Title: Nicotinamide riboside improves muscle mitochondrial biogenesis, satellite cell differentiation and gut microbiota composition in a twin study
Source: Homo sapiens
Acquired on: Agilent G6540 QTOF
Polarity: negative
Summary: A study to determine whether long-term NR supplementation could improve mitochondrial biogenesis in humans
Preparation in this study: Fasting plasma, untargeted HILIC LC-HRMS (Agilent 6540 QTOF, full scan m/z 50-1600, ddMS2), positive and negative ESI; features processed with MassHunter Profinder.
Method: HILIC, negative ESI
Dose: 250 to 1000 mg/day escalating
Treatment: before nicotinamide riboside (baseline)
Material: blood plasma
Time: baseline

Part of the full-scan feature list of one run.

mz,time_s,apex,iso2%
423.001,303,7.9e2,-
502.991,303,7.6e2,-
647.003,303,7.4e2,-
601.003,303,8.3e2,-
394.992,304,9.3e2,-
296.996,304,7.4e2,-
547.002,304,9.5e2,-
597.000,304,7.7e2,-
681.004,305,8.0e2,-
250.992,306,7.6e2,-
585.001,307,7.7e2,-
388.988,307,7.5e2,-
769.005,307,9.3e2,-
506.995,308,9.0e2,-
815.008,308,7.7e2,-
350.992,309,1.1e3,-
444.991,309,9.3e2,-
432.998,309,9.8e2,-
240.990,309,8.2e2,-
438.994,309,7.8e2,-
504.996,309,7.5e2,-
356.991,310,1.0e3,-
472.997,310,9.1e2,-
436.996,310,8.9e2,-
458.988,310,8.7e2,-
450.992,310,8.1e2,-
378.997,310,7.5e2,-
292.988,310,8.5e2,-
354.997,310,8.3e2,-
280.984,311,9.7e2,-
501.002,311,8.1e2,-
485.001,311,8.0e2,-
415.000,311,7.9e2,-
516.999,312,8.5e2,-
570.997,312,7.8e2,-
494.987,312,7.8e2,-
242.988,312,7.5e2,-
602.999,312,1.0e3,-
405.001,312,8.8e2,-
605.002,312,8.4e2,-
450.998,312,8.2e2,-
689.000,312,8.1e2,-
489.002,312,7.6e2,-
555.005,313,9.1e2,-
434.996,313,8.9e2,-
568.993,313,8.0e2,-
650.999,313,8.0e2,-
563.003,313,7.5e2,-
356.996,314,1.1e3,-
388.995,314,8.0e2,-
608.996,314,7.4e2,-
368.995,314,1.1e3,-
300.996,314,8.9e2,-
176.998,314,8.7e2,-
561.001,314,8.1e2,-
410.996,314,8.0e2,-
478.997,315,8.3e2,-
544.984,315,8.2e2,-
454.997,315,8.1e2,-
466.997,315,7.8e2,-
480.993,315,7.8e2,-
346.998,315,7.6e2,-
282.995,315,7.5e2,-
677.004,315,7.4e2,-
576.997,315,7.4e2,-
416.998,315,1.0e3,-
505.001,315,1.0e3,-
663.002,315,9.5e2,-
537.002,315,8.9e2,-
471.001,315,8.7e2,-
705.001,315,8.6e2,-
498.999,315,8.4e2,-
284.997,315,7.9e2,-
610.993,315,7.6e2,-
696.998,315,7.4e2,-
412.992,316,8.9e2,-
458.995,316,8.9e2,-
502.997,316,8.9e2,-
646.998,316,8.4e2,-
446.987,316,7.7e2,-
572.992,317,9.7e2,-
338.990,317,9.1e2,-
228.992,317,9.1e2,-
487.000,317,8.9e2,-
707.003,317,8.2e2,-
632.998,317,7.6e2,-
450.994,317,1.1e3,-
1033.990,317,1.0e3,-
322.992,317,8.6e2,-
550.997,317,8.0e2,-
685.006,317,7.7e2,-
442.992,317,7.4e2,-
226.065,318,1.0e3,-
320.999,318,7.8e2,-
434.992,318,7.7e2,-
218.988,318,1.2e3,-
418.994,318,1.0e3,-
302.992,318,8.5e2,-
420.999,318,8.3e2,-
540.996,318,8.2e2,-
813.003,318,7.4e2,-
455.003,319,1.0e3,-
105.019,319,9.8e2,-
268.985,319,9.6e2,-
512.997,319,8.3e2,-
711.006,319,7.9e2,-
669.008,319,7.7e2,-
463.001,319,7.5e2,-
61.989,320,1.1e3,-
494.988,320,9.5e2,-
71.014,320,9.0e2,-
524.990,320,8.3e2,-
554.998,320,8.2e2,-
508.997,320,8.1e2,-
209.003,320,7.8e2,-
593.002,320,7.7e2,-
374.990,320,1.1e3,-
341.000,320,1.1e3,-
490.995,320,1.1e3,-
280.985,320,1.1e3,-
534.998,320,8.7e2,-
192.990,320,8.0e2,-
624.998,320,7.9e2,-
661.008,320,7.6e2,-
610.999,320,7.6e2,-
683.003,320,7.5e2,-
149.045,320,7.4e2,-
400.995,321,1.1e3,-
274.994,321,9.1e2,-
442.997,321,1.0e3,-
348.992,321,8.6e2,-
350.992,321,8.4e2,-
336.992,322,1.1e3,-
344.986,322,1.1e3,-
372.998,322,9.6e2,-
452.999,322,8.9e2,-
645.003,322,8.6e2,-
664.997,322,8.4e2,-
131.035,322,7.7e2,-
598.996,322,7.5e2,-
414.993,322,7.4e2,-
444.978,323,9.6e2,-
242.053,323,8.9e2,-
302.988,323,8.5e2,-
615.003,323,8.2e2,-
380.991,323,7.6e2,-
596.997,323,9.0e2,-
474.994,323,8.9e2,-
587.003,323,8.4e2,-
743.006,323,7.6e2,-
476.984,323,7.5e2,-
130.992,324,1.0e3,-
118.993,324,7.9e2,-
691.002,325,7.9e2,-
426.988,325,8.5e2,-
566.998,325,8.5e2,-
424.994,325,8.0e2,-
448.996,325,7.6e2,-
101.024,326,1.1e3,-
687.002,326,9.9e2,-
500.995,326,9.2e2,-
520.992,326,9.1e2,-
492.999,326,8.6e2,-
622.993,326,7.7e2,-
458.994,326,1.0e3,-
259.002,326,9.9e2,-
291.005,326,9.1e2,-
484.994,326,9.0e2,-
94.995,326,8.9e2,-
537.004,326,8.7e2,-
701.003,326,7.6e2,-
531.006,326,7.6e2,-
254.990,326,7.5e2,-
394.988,327,1.1e3,-
410.993,327,9.1e2,-
480.992,327,9.0e2,-
455.000,327,8.5e2,-
322.994,327,8.4e2,-
486.990,327,8.3e2,-
681.001,327,8.1e2,-
295.055,327,7.9e2,-
382.996,327,7.7e2,-
803.004,327,7.5e2,-
729.001,327,7.4e2,-
438.999,328,9.8e2,-
396.995,328,9.6e2,-
550.987,328,9.0e2,-
304.990,328,8.9e2,-
522.989,328,8.8e2,-
306.998,328,7.9e2,-
264.996,328,7.4e2,-
473.005,328,1.1e3,-
312.992,328,7.9e2,-
460.992,328,7.7e2,-
646.995,329,8.7e2,-
230.987,329,8.3e2,-
356.995,329,9.4e2,-
570.998,329,7.8e2,-
506.997,329,7.8e2,-
284.997,329,7.4e2,-
632.991,330,8.8e2,-
338.995,330,8.1e2,-
332.997,331,8.1e2,-
294.986,331,1.0e3,-
259.982,331,9.2e2,-
256.986,331,8.4e2,-
300.993,331,7.5e2,-
191.995,332,7.8e2,-
645.004,332,7.6e2,-
450.991,332,8.2e2,-
344.988,334,9.3e2,-
294.982,334,8.8e2,-
324.991,334,8.7e2,-
625.005,334,7.5e2,-
490.994,336,9.9e2,-
489.003,336,9.1e2,-
268.987,337,1.1e3,-
318.988,337,8.2e2,-
316.949,338,1.2e3,-
452.922,338,9.7e2,-
652.992,338,7.9e2,-
332.999,339,8.2e2,-
544.992,339,7.5e2,-
440.993,340,1.1e3,-
314.990,340,8.5e2,-
380.994,340,8.2e2,-
439.000,340,8.2e2,-
585.003,340,7.8e2,-
480.999,340,7.4e2,-
368.994,340,9.5e2,-
315.042,340,9.4e2,-
510.999,340,8.2e2,-
400.990,340,7.9e2,-
458.988,340,7.5e2,-
298.996,340,7.5e2,-
632.998,341,8.3e2,-
436.991,341,8.2e2,-
604.999,341,8.0e2,-
506.990,341,7.8e2,-
631.004,341,7.5e2,-
322.991,341,7.4e2,-
566.997,342,8.8e2,-
513.001,342,8.0e2,-
328.989,343,8.8e2,-
396.994,343,7.8e2,-
398.991,343,7.4e2,-
504.995,343,8.4e2,-
478.994,343,8.0e2,-
568.999,343,7.7e2,-
598.999,343,7.5e2,-
412.993,343,7.5e2,-
473.001,344,1.1e3,-
468.993,344,1.1e3,-
572.996,344,7.7e2,-
582.999,345,9.9e2,-
360.995,345,8.3e2,-
418.994,345,7.6e2,-
577.000,345,7.6e2,-
655.002,346,9.1e2,-
300.993,347,8.6e2,-
368.990,347,8.5e2,-
518.996,347,8.5e2,-
430.996,347,7.6e2,-
354.989,347,9.2e2,-
336.992,347,9.0e2,-
616.999,347,8.8e2,-
438.996,347,8.7e2,-
373.003,347,7.8e2,-
787.014,347,7.4e2,-
324.993,348,9.8e2,-
406.995,348,9.7e2,-
569.006,348,8.3e2,-
330.999,348,7.9e2,-
415.002,348,7.4e2,-
665.004,348,7.4e2,-
522.998,348,1.0e3,-
338.995,348,8.6e2,-
341.001,348,8.5e2,-
666.999,348,8.3e2,-
554.997,348,7.9e2,-
388.996,348,7.7e2,-
530.991,348,7.6e2,-
587.000,348,7.6e2,-
250.994,348,7.5e2,-
439.000,348,7.5e2,-
500.992,348,7.4e2,-
584.997,349,8.9e2,-
352.984,349,8.0e2,-
520.995,349,8.0e2,-
637.000,349,7.9e2,-
811.002,349,7.6e2,-
502.991,349,7.4e2,-
686.998,350,1.0e3,-
681.003,350,1.0e3,-
404.990,350,7.7e2,-
294.985,351,1.2e3,-
652.995,351,8.0e2,-
432.996,351,8.2e2,-
465.000,351,8.2e2,-
540.990,351,7.7e2,-
402.997,352,1.0e3,-
549.002,352,8.2e2,-
581.007,352,7.4e2,-
661.008,353,8.0e2,-
135.030,353,9.9e2,-
344.983,353,9.1e2,-
386.998,353,8.3e2,-
362.988,354,9.2e2,-
500.993,354,7.9e2,-
392.990,354,7.5e2,-
528.994,355,9.0e2,-
334.993,355,8.3e2,-
600.999,355,8.2e2,-
424.990,355,8.1e2,-
516.999,356,9.8e2,-
679.004,356,8.8e2,-
256.986,356,8.6e2,-
573.002,356,8.6e2,-
420.997,356,8.5e2,-
322.997,356,8.4e2,-
318.986,356,8.3e2,-
538.993,356,8.0e2,-
618.998,356,7.4e2,-
456.996,356,1.2e3,-
186.038,356,1.1e3,-
412.995,356,9.1e2,-
505.004,356,8.4e2,-
368.997,356,8.3e2,-
202.997,356,8.2e2,-
428.995,356,7.9e2,-
284.998,356,7.7e2,-
463.000,356,7.6e2,-
645.004,356,7.5e2,-
450.990,357,1.0e3,-
508.993,357,7.8e2,-
529.000,358,8.9e2,-
466.998,358,8.3e2,-
672.993,358,8.2e2,-
709.003,358,7.8e2,-
434.992,358,8.3e2,-
651.002,359,8.9e2,-
547.000,359,8.6e2,-
552.997,359,8.3e2,-
550.991,359,7.4e2,-
542.999,359,7.7e2,-
689.000,359,7.4e2,-
565.001,360,8.6e2,-
776.999,360,7.7e2,-
594.988,360,7.6e2,-
446.996,361,8.5e2,-
248.999,361,7.5e2,-
394.995,361,8.9e2,-
318.990,361,8.8e2,-
613.002,361,8.1e2,-
532.998,362,9.5e2,-
341.003,362,8.2e2,-
252.992,362,8.1e2,-
486.998,363,9.3e2,-
436.991,363,8.5e2,-
505.002,363,8.3e2,-
338.992,364,1.0e3,-
669.001,364,7.6e2,-
675.008,364,7.6e2,-
426.986,364,9.0e2,-
470.997,364,8.7e2,-
569.000,364,8.3e2,-
410.993,365,9.8e2,-
631.003,365,7.8e2,-
555.003,365,1.1e3,-
348.993,365,8.8e2,-
230.988,365,8.1e2,-
388.998,365,7.6e2,-
562.999,366,8.2e2,-
629.001,366,7.8e2,-
302.985,367,7.5e2,-
423.002,367,9.3e2,-
268.985,368,1.1e3,-
588.996,368,8.8e2,-
416.995,368,8.2e2,-
605.001,368,8.1e2,-
462.997,368,7.7e2,-
526.994,368,7.6e2,-
503.003,369,9.1e2,-
440.997,369,1.1e3,-
294.984,369,9.4e2,-
490.997,370,8.7e2,-
554.996,370,8.1e2,-
608.997,370,7.4e2,-
134.865,370,9.7e2,-
434.992,371,9.2e2,-
296.998,371,8.6e2,-
438.996,371,8.5e2,-
592.997,371,7.9e2,-
639.001,371,7.6e2,-
664.997,371,7.5e2,-
314.991,373,1.1e3,-
300.993,373,8.1e2,-
873.013,373,7.6e2,-
316.988,373,7.4e2,-
458.996,373,7.4e2,-
